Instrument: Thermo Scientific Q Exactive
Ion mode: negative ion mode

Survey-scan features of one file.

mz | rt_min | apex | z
123.020 | 7.18 | 4.6e4 | -
160.040 | 7.18 | 4.5e4 | -
110.976 | 7.18 | 4.2e4 | -
203.046 | 7.18 | 4.0e4 | -
244.916 | 7.18 | 3.9e4 | -
95.976 | 7.18 | 3.8e4 | -
120.987 | 7.18 | 3.6e4 | -
138.020 | 7.21 | 3.7e5 | -
129.092 | 7.21 | 3.1e5 | -
268.801 | 7.21 | 2.2e5 | -
152.884 | 7.21 | 1.9e5 | -
266.804 | 7.21 | 1.2e5 | -
74.962 | 7.21 | 1.0e5 | -
162.020 | 7.21 | 9.6e4 | -
182.057 | 7.21 | 5.9e4 | -
326.760 | 7.21 | 5.6e4 | -
272.795 | 7.21 | 4.7e4 | -
89.035 | 7.21 | 4.7e4 | -
246.914 | 7.21 | 4.6e4 | -
149.047 | 7.21 | 4.2e4 | -
111.045 | 7.21 | 4.0e4 | -
201.077 | 7.21 | 3.6e4 | -
304.872 | 7.21 | 3.6e4 | -
199.170 | 7.23 | 3.0e5 | -
252.979 | 7.23 | 8.4e4 | -
189.861 | 7.23 | 4.8e4 | -
104.035 | 7.23 | 4.2e4 | -
165.019 | 7.23 | 4.1e4 | -
243.082 | 7.25 | 3.3e5 | -
250.982 | 7.25 | 1.8e5 | -
152.035 | 7.25 | 1.8e5 | -
265.075 | 7.25 | 1.4e5 | -
263.064 | 7.25 | 1.3e5 | -
209.934 | 7.25 | 8.5e4 | -
112.986 | 7.28 | 3.0e5 | -
154.062 | 7.28 | 2.9e5 | -
85.029 | 7.28 | 1.5e5 | -
156.001 | 7.28 | 1.2e5 | -
213.052 | 7.28 | 5.6e4 | -
220.179 | 7.28 | 4.0e4 | -
165.050 | 7.28 | 4.0e4 | -
122.033 | 7.30 | 1.7e5 | -
89.043 | 7.30 | 1.4e5 | -
121.944 | 7.30 | 1.3e5 | -
120.057 | 7.30 | 5.1e4 | -
143.065 | 7.30 | 4.6e4 | -
102.056 | 7.30 | 4.6e4 | -
132.057 | 7.30 | 3.9e4 | -
248.838 | 7.30 | 3.8e4 | -
214.884 | 7.30 | 3.6e4 | -
119.947 | 7.33 | 3.6e5 | -
235.073 | 7.33 | 2.2e5 | -
111.020 | 7.33 | 1.8e5 | -
176.984 | 7.33 | 1.1e5 | -
116.080 | 7.33 | 5.5e4 | -
250.835 | 7.33 | 5.2e4 | -
286.912 | 7.33 | 5.0e4 | -
130.135 | 7.33 | 4.2e4 | -
243.062 | 7.35 | 2.8e5 | -
306.058 | 7.35 | 1.4e5 | -
235.954 | 7.35 | 1.1e5 | -
79.939 | 7.35 | 6.7e4 | -
110.025 | 7.35 | 5.2e4 | -
151.061 | 7.37 | 6.0e4 | -
132.921 | 7.37 | 4.5e4 | -
321.103 | 7.37 | 4.4e4 | -
142.051 | 7.40 | 4.1e5 | 1
98.061 | 7.40 | 1.9e5 | -
128.045 | 7.40 | 5.9e4 | -
76.970 | 7.42 | 3.1e5 | -
115.071 | 7.42 | 2.5e5 | -
140.963 | 7.42 | 1.1e5 | -
258.848 | 7.42 | 5.9e4 | -
94.951 | 7.42 | 5.5e4 | -
156.005 | 7.42 | 4.9e4 | -
76.959 | 7.42 | 3.9e4 | -
96.985 | 7.42 | 3.6e4 | -
389.291 | 7.45 | 1.9e5 | 1
198.892 | 7.45 | 1.1e5 | -
261.067 | 7.45 | 8.0e4 | -
326.111 | 7.45 | 5.5e4 | -
136.991 | 7.45 | 5.4e4 | -
246.056 | 7.47 | 3.2e5 | -
256.851 | 7.47 | 5.8e4 | -
302.066 | 7.47 | 4.8e4 | -
176.984 | 7.49 | 1.3e5 | -
156.999 | 7.49 | 8.3e4 | -
158.127 | 7.49 | 6.7e4 | -
304.857 | 7.49 | 4.2e4 | -
114.936 | 7.49 | 4.0e4 | -
86.000 | 7.52 | 1.5e5 | -
95.010 | 7.52 | 5.6e4 | -
196.073 | 7.52 | 4.0e4 | -
200.889 | 7.57 | 7.5e4 | -
115.007 | 7.57 | 4.3e4 | -
126.905 | 7.59 | 3.9e5 | -
140.964 | 7.59 | 1.1e5 | -
94.951 | 7.59 | 5.0e4 | -
240.882 | 7.59 | 4.4e4 | -
176.002 | 7.62 | 8.8e4 | -
88.998 | 7.62 | 4.3e4 | -
176.984 | 7.64 | 1.4e5 | -
238.885 | 7.64 | 6.7e4 | -
97.004 | 7.71 | 5.3e4 | -
114.031 | 7.71 | 4.5e4 | -
214.996 | 7.71 | 3.7e4 | -
255.089 | 7.74 | 1.9e5 | 1
375.131 | 7.74 | 8.8e4 | -
180.926 | 7.76 | 1.6e5 | -
435.152 | 7.76 | 9.4e4 | -
134.973 | 7.76 | 4.4e4 | -
185.043 | 7.79 | 5.7e4 | -
118.952 | 7.79 | 4.2e4 | -
173.957 | 7.79 | 4.0e4 | -
180.042 | 7.79 | 3.7e4 | -
313.098 | 7.81 | 7.3e4 | -
103.007 | 7.81 | 6.7e4 | -
88.998 | 7.81 | 3.7e4 | -
359.152 | 7.88 | 9.2e4 | 1
307.113 | 7.91 | 4.9e4 | -
205.098 | 7.93 | 2.8e5 | 1
141.071 | 7.93 | 1.2e5 | -
235.073 | 7.93 | 7.8e4 | -
95.011 | 7.93 | 4.2e4 | -
232.979 | 7.96 | 4.8e4 | -
281.108 | 7.98 | 7.8e4 | -
156.965 | 7.98 | 6.9e4 | -
130.040 | 7.98 | 4.0e4 | -
142.996 | 8.01 | 5.9e4 | -
163.082 | 8.03 | 5.7e4 | -
210.041 | 8.03 | 4.6e4 | -
286.891 | 8.05 | 7.0e4 | -
262.929 | 8.05 | 5.4e4 | -
144.975 | 8.05 | 3.9e4 | -
188.939 | 8.10 | 1.1e5 | -
222.937 | 8.13 | 7.5e4 | -
246.898 | 8.15 | 9.6e4 | -
100.986 | 8.15 | 4.6e4 | -
145.971 | 8.15 | 4.3e4 | -
182.923 | 8.18 | 5.1e4 | -
218.006 | 8.20 | 7.6e4 | -
259.113 | 8.22 | 9.2e4 | -
276.062 | 8.27 | 2.5e5 | -
194.046 | 8.27 | 1.4e5 | -
94.005 | 8.27 | 1.1e5 | -
153.103 | 8.27 | 5.3e4 | -
320.026 | 8.27 | 5.3e4 | -
236.992 | 8.27 | 3.6e4 | -
88.040 | 8.30 | 4.1e5 | -
303.081 | 8.30 | 2.5e5 | -
322.089 | 8.30 | 1.8e5 | -
219.101 | 8.30 | 1.7e5 | -
459.196 | 8.30 | 1.0e5 | 1
298.044 | 8.30 | 9.4e4 | -
445.200 | 8.30 | 7.6e4 | -
321.081 | 8.30 | 6.9e4 | -
364.125 | 8.30 | 6.9e4 | -
318.029 | 8.30 | 6.1e4 | -
346.050 | 8.30 | 5.8e4 | -
262.067 | 8.30 | 5.3e4 | -
132.046 | 8.30 | 4.3e4 | -
368.032 | 8.30 | 3.6e4 | -
322.077 | 8.32 | 2.6e5 | 1
240.086 | 8.32 | 2.4e5 | 1
244.100 | 8.32 | 1.0e5 | -
278.059 | 8.32 | 7.8e4 | -
382.110 | 8.32 | 7.1e4 | -
344.071 | 8.32 | 4.9e4 | -
481.178 | 8.32 | 3.7e4 | -
302.060 | 8.34 | 4.9e4 | -
127.001 | 8.37 | 1.7e5 | -
141.070 | 8.37 | 1.6e5 | -
181.073 | 8.37 | 1.6e5 | -
159.066 | 8.37 | 6.0e4 | -
336.136 | 8.39 | 8.0e4 | -
218.207 | 8.41 | 1.5e5 | -
228.932 | 8.46 | 1.6e5 | -
246.981 | 8.46 | 1.2e5 | -
159.015 | 8.46 | 4.0e4 | -
140.964 | 8.49 | 1.6e5 | -
141.071 | 8.49 | 1.6e5 | -
270.943 | 8.49 | 1.1e5 | -
101.981 | 8.49 | 6.6e4 | -
139.015 | 8.49 | 5.5e4 | -
310.935 | 8.49 | 4.7e4 | -
334.897 | 8.49 | 4.1e4 | -
204.971 | 8.51 | 2.2e5 | -
143.991 | 8.51 | 1.2e5 | -
294.904 | 8.51 | 5.4e4 | -
268.925 | 8.51 | 3.6e4 | -
162.960 | 8.54 | 2.1e5 | -
152.996 | 8.54 | 1.4e5 | -
90.971 | 8.54 | 7.1e4 | -
286.974 | 8.54 | 5.3e4 | -
204.913 | 8.54 | 3.8e4 | -
123.989 | 8.56 | 8.0e4 | -
164.138 | 8.61 | 3.6e5 | -
160.062 | 8.61 | 1.2e5 | -
331.029 | 8.61 | 5.5e4 | -
307.068 | 8.63 | 1.1e5 | -
232.069 | 8.63 | 8.2e4 | -
72.008 | 8.63 | 7.3e4 | -
158.939 | 8.63 | 6.5e4 | -
327.995 | 8.63 | 5.2e4 | -
127.997 | 8.63 | 3.6e4 | -
367.089 | 8.63 | 3.6e4 | -
225.065 | 8.66 | 3.7e5 | -
171.139 | 8.66 | 3.5e5 | 1
119.050 | 8.66 | 3.3e5 | -
261.041 | 8.66 | 2.0e5 | -
140.963 | 8.66 | 1.7e5 | -
204.080 | 8.66 | 1.3e5 | -
288.060 | 8.66 | 9.7e4 | -
148.953 | 8.66 | 6.1e4 | -
299.071 | 8.66 | 6.0e4 | -
130.034 | 8.66 | 6.0e4 | -
213.015 | 8.66 | 5.7e4 | -
278.001 | 8.66 | 5.4e4 | -
164.040 | 8.66 | 5.4e4 | -
157.077 | 8.66 | 4.9e4 | -
98.949 | 8.66 | 4.9e4 | -
379.045 | 8.66 | 4.8e4 | -
186.056 | 8.66 | 4.1e4 | -
228.205 | 8.66 | 4.0e4 | -
142.066 | 8.68 | 3.9e5 | -
116.929 | 8.68 | 3.6e5 | -
135.971 | 8.68 | 1.4e5 | -
130.051 | 8.68 | 1.3e5 | -
164.096 | 8.68 | 1.3e5 | -
253.033 | 8.68 | 1.2e5 | -
429.154 | 8.68 | 1.2e5 | -
306.084 | 8.68 | 1.1e5 | -
127.040 | 8.68 | 8.8e4 | -
159.093 | 8.68 | 8.6e4 | -
263.038 | 8.68 | 8.0e4 | -
338.037 | 8.68 | 6.5e4 | -
487.113 | 8.68 | 6.3e4 | -
205.050 | 8.68 | 6.3e4 | -
221.067 | 8.68 | 6.0e4 | -
407.173 | 8.68 | 5.9e4 | -
168.030 | 8.68 | 5.6e4 | -
449.084 | 8.68 | 5.5e4 | -
341.032 | 8.68 | 5.2e4 | -
200.174 | 8.68 | 5.1e4 | -
187.134 | 8.68 | 3.8e4 | -
167.107 | 8.68 | 3.6e4 | -
134.865 | 8.70 | 3.5e5 | -
390.144 | 8.70 | 2.8e5 | 1
368.162 | 8.70 | 2.2e5 | 1
143.071 | 8.70 | 1.7e5 | -
72.009 | 8.70 | 1.3e5 | -
146.061 | 8.70 | 1.3e5 | -
169.087 | 8.70 | 1.1e5 | -
302.107 | 8.70 | 8.4e4 | -
130.066 | 8.70 | 7.6e4 | -
577.205 | 8.70 | 6.9e4 | -
433.136 | 8.70 | 6.3e4 | -
484.102 | 8.70 | 6.3e4 | -
282.008 | 8.70 | 5.4e4 | -
160.936 | 8.70 | 4.5e4 | -
334.152 | 8.70 | 4.3e4 | -
344.027 | 8.70 | 4.1e4 | -
229.145 | 8.70 | 3.6e4 | -
97.029 | 8.70 | 3.6e4 | -
385.109 | 8.70 | 3.6e4 | -
329.151 | 8.73 | 3.7e5 | 1
125.900 | 8.73 | 3.5e5 | -
249.049 | 8.73 | 3.3e5 | 1
125.899 | 8.73 | 2.8e5 | -
165.142 | 8.73 | 2.5e5 | -
248.054 | 8.73 | 2.3e5 | -
203.174 | 8.73 | 2.2e5 | -
224.027 | 8.73 | 1.2e5 | -
412.126 | 8.73 | 1.1e5 | -
550.149 | 8.73 | 9.5e4 | -
280.013 | 8.73 | 9.3e4 | -
115.921 | 8.73 | 8.7e4 | -
114.936 | 8.73 | 7.8e4 | -
95.025 | 8.73 | 7.4e4 | -
200.048 | 8.73 | 6.9e4 | -
367.107 | 8.73 | 4.9e4 | -
162.056 | 8.73 | 4.8e4 | -
199.134 | 8.73 | 4.5e4 | -
427.119 | 8.73 | 4.5e4 | -
236.953 | 8.73 | 4.4e4 | -
232.059 | 8.73 | 4.2e4 | -
78.919 | 8.73 | 4.0e4 | -
616.216 | 8.73 | 3.7e4 | -
222.030 | 8.75 | 3.3e5 | -
118.066 | 8.75 | 3.0e5 | -
322.061 | 8.75 | 2.1e5 | -
286.067 | 8.75 | 2.1e5 | 1
134.866 | 8.75 | 2.0e5 | -
136.863 | 8.75 | 1.5e5 | -
127.897 | 8.75 | 1.2e5 | -
391.125 | 8.75 | 1.0e5 | -
280.050 | 8.75 | 1.0e5 | -
538.194 | 8.75 | 7.2e4 | -
239.060 | 8.75 | 5.9e4 | -
163.063 | 8.75 | 5.6e4 | -
141.056 | 8.75 | 5.5e4 | -
283.023 | 8.75 | 5.0e4 | -
448.102 | 8.75 | 4.8e4 | -
472.147 | 8.75 | 4.7e4 | -
183.066 | 8.75 | 4.6e4 | -
158.989 | 8.75 | 4.2e4 | -
171.020 | 8.75 | 4.1e4 | -
146.046 | 8.77 | 2.0e5 | -
328.078 | 8.77 | 1.2e5 | -
262.049 | 8.77 | 1.1e5 | -
248.973 | 8.77 | 9.4e4 | -
238.040 | 8.77 | 7.1e4 | -
159.066 | 8.77 | 6.4e4 | -
197.020 | 8.77 | 5.7e4 | -
385.071 | 8.77 | 5.6e4 | -
262.023 | 8.77 | 5.2e4 | -
117.035 | 8.77 | 3.9e4 | -
226.068 | 8.77 | 3.9e4 | -
161.046 | 8.77 | 3.8e4 | -
202.990 | 8.80 | 1.2e5 | -
183.103 | 8.80 | 8.1e4 | -
145.041 | 8.80 | 3.7e4 | -
418.326 | 8.80 | 3.7e4 | -
76.012 | 8.80 | 3.6e4 | -
130.061 | 8.82 | 1.2e5 | -
233.057 | 8.82 | 9.3e4 | -
158.127 | 8.82 | 5.5e4 | -
189.070 | 8.84 | 8.1e4 | -
457.097 | 8.84 | 7.0e4 | -
147.947 | 8.84 | 6.3e4 | -
155.071 | 8.84 | 4.6e4 | -
376.001 | 8.84 | 4.4e4 | -
236.992 | 8.84 | 4.2e4 | -
310.029 | 8.87 | 1.2e5 | -
236.971 | 8.87 | 9.3e4 | -
352.039 | 8.87 | 7.3e4 | -
260.083 | 8.87 | 6.7e4 | -
114.936 | 8.87 | 6.4e4 | -
73.029 | 8.89 | 3.6e5 | -
112.986 | 8.89 | 2.6e5 | -
235.974 | 8.89 | 5.8e4 | -
141.070 | 8.91 | 1.7e5 | -
183.005 | 8.94 | 7.5e4 | -
299.006 | 8.94 | 4.7e4 | -
246.898 | 8.94 | 4.1e4 | -
256.996 | 8.96 | 5.1e4 | -
228.932 | 8.99 | 1.1e5 | -
270.943 | 8.99 | 8.0e4 | -
123.989 | 8.99 | 6.4e4 | -
207.078 | 8.99 | 3.9e4 | -
246.981 | 9.01 | 1.3e5 | -
132.982 | 9.01 | 1.2e5 | -
180.926 | 9.01 | 7.8e4 | -
213.186 | 9.01 | 7.0e4 | -
286.974 | 9.01 | 4.7e4 | -
159.015 | 9.01 | 3.8e4 | -
242.078 | 9.03 | 1.3e5 | 1
190.026 | 9.03 | 4.0e4 | -
282.252 | 9.06 | 9.1e4 | -
411.108 | 9.06 | 7.4e4 | -
339.200 | 9.06 | 6.3e4 | -
161.036 | 9.06 | 5.9e4 | -
125.036 | 9.06 | 5.1e4 | -
94.951 | 9.06 | 4.7e4 | -
120.057 | 9.06 | 3.8e4 | -
317.148 | 9.08 | 2.3e5 | -
241.217 | 9.08 | 1.5e5 | -
199.056 | 9.08 | 1.0e5 | -
265.148 | 9.08 | 1.0e5 | -
122.022 | 9.08 | 9.5e4 | -
269.249 | 9.08 | 9.3e4 | -
250.145 | 9.08 | 8.1e4 | -
131.071 | 9.08 | 7.6e4 | -
185.118 | 9.08 | 7.1e4 | -
89.926 | 9.08 | 6.2e4 | -
88.998 | 9.08 | 5.0e4 | -
214.070 | 9.10 | 3.2e5 | -
357.110 | 9.10 | 2.6e5 | 1
246.066 | 9.10 | 2.1e5 | -
253.217 | 9.10 | 1.9e5 | -
246.028 | 9.10 | 1.0e5 | -
359.150 | 9.10 | 9.2e4 | -
317.140 | 9.10 | 9.0e4 | -
129.050 | 9.10 | 7.6e4 | -
295.166 | 9.10 | 5.8e4 | -
213.150 | 9.10 | 5.8e4 | -
126.020 | 9.10 | 4.9e4 | -
188.046 | 9.13 | 2.8e5 | -
252.083 | 9.13 | 2.2e5 | -
272.099 | 9.13 | 2.1e5 | -
448.197 | 9.13 | 1.4e5 | -
204.055 | 9.13 | 1.3e5 | -
417.323 | 9.13 | 1.3e5 | -
190.043 | 9.13 | 1.2e5 | -
268.122 | 9.13 | 1.1e5 | -
150.002 | 9.13 | 1.1e5 | -
218.094 | 9.13 | 1.0e5 | -
389.129 | 9.13 | 9.8e4 | -
299.138 | 9.13 | 8.9e4 | -
365.167 | 9.13 | 8.6e4 | -
